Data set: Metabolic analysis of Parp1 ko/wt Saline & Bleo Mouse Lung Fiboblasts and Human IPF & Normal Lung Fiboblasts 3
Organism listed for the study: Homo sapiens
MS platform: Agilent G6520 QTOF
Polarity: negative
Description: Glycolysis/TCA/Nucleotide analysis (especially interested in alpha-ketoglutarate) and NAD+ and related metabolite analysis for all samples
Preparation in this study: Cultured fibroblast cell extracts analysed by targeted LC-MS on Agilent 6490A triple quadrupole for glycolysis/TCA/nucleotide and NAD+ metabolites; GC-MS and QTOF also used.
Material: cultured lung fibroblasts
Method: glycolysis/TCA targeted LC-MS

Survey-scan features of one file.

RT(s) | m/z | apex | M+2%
909 | 242.080 | 1.4e3 | -
913 | 261.057 | 1.7e3 | -
918 | 1042.040 | 1.5e3 | -
918 | 983.998 | 1.4e3 | -
919 | 274.052 | 1.3e3 | -
924 | 249.035 | 3.0e3 | -
934 | 959.985 | 2.1e3 | -
936 | 445.053 | 1.3e3 | -
938 | 140.011 | 1.1e4 | -
938 | 78.959 | 1.8e3 | -
941 | 256.238 | 1.4e3 | -
942 | 785.978 | 1.3e3 | -
944 | 288.910 | 1.6e3 | -
952 | 419.062 | 1.2e3 | -
957 | 455.082 | 1.2e3 | -
958 | 437.075 | 2.4e3 | -
958 | 959.983 | 1.6e3 | -
963 | 173.005 | 1.3e3 | -
965 | 258.921 | 1.4e3 | -
966 | 325.019 | 1.3e3 | -
968 | 288.907 | 1.6e3 | -
977 | 328.057 | 3.5e3 | -
977 | 344.031 | 2.1e3 | -
978 | 306.075 | 5.9e4 | 7
978 | 272.087 | 2.9e3 | -
980 | 193.100 | 1.3e3 | -
980 | 258.922 | 1.3e3 | -
995 | 325.018 | 1.2e3 | -
997 | 261.058 | 1.5e3 | -
998 | 249.034 | 2.2e3 | -
1002 | 706.993 | 2.0e3 | -
1002 | 259.022 | 1.3e3 | -
1003 | 258.919 | 1.6e3 | -
1003 | 241.216 | 1.4e3 | -
1008 | 174.040 | 7.7e3 | -
1009 | 288.908 | 1.8e3 | -
1009 | 130.050 | 1.2e3 | -
1014 | 487.284 | 1.2e3 | -
1015 | 147.029 | 2.7e3 | -
1016 | 613.137 | 1.8e3 | -
